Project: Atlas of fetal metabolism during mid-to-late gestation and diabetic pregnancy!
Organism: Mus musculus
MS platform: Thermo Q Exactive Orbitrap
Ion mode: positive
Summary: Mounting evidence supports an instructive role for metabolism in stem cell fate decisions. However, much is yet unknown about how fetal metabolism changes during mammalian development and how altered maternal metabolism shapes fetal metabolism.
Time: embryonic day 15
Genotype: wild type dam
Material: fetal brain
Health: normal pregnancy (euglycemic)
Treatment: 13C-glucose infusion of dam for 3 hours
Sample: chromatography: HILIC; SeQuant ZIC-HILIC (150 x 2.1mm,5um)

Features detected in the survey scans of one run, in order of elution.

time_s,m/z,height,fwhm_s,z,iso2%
94,532.3841,2.0e5,29,-,-
94,441.7870,1.9e5,20,-,-
94,364.3412,1.8e5,24,-,-
94,224.2004,1.8e5,24,-,-
94,70.8198,1.5e5,24,-,-
94,424.3625,1.5e5,18,-,-
97,564.1915,2.3e5,18,-,-
97,70.0651,2.3e5,24,-,-
97,149.0231,2.1e5,29,-,-
97,196.1694,2.0e5,32,-,-
97,97.1003,2.0e5,21,-,-
97,390.3205,2.0e5,21,-,-
97,256.3090,1.7e5,30,-,-
97,141.1367,1.7e5,18,-,-
97,711.5511,1.5e5,21,-,-
100,747.5720,2.3e5,29,-,-
100,290.2107,2.2e5,21,-,-
100,304.2472,1.8e5,39,-,-
100,153.0907,1.8e5,21,-,-
100,280.3284,1.8e5,21,-,-
100,794.5665,1.4e5,29,-,-
100,261.2209,1.3e5,21,-,-
100,537.6734,1.3e5,18,-,-
100,299.4421,1.3e5,33,-,-
103,403.1745,2.3e5,21,-,-
103,219.1868,2.1e5,12,-,-
103,428.3726,2.1e5,24,-,-
103,299.2578,1.9e5,27,-,-
103,326.3241,1.8e5,21,-,-
103,291.2424,1.8e5,21,-,-
103,149.1323,1.4e5,30,-,-
106,454.2923,2.2e5,18,-,-
106,214.1799,2.2e5,15,-,-
106,424.3411,1.8e5,18,-,-
106,268.2265,1.8e5,18,-,-
106,544.3388,1.6e5,18,-,-
106,299.3622,1.4e5,35,-,-
106,332.2788,1.3e5,24,-,-
109,300.2891,2.3e5,27,-,-
109,398.3256,2.2e5,15,-,-
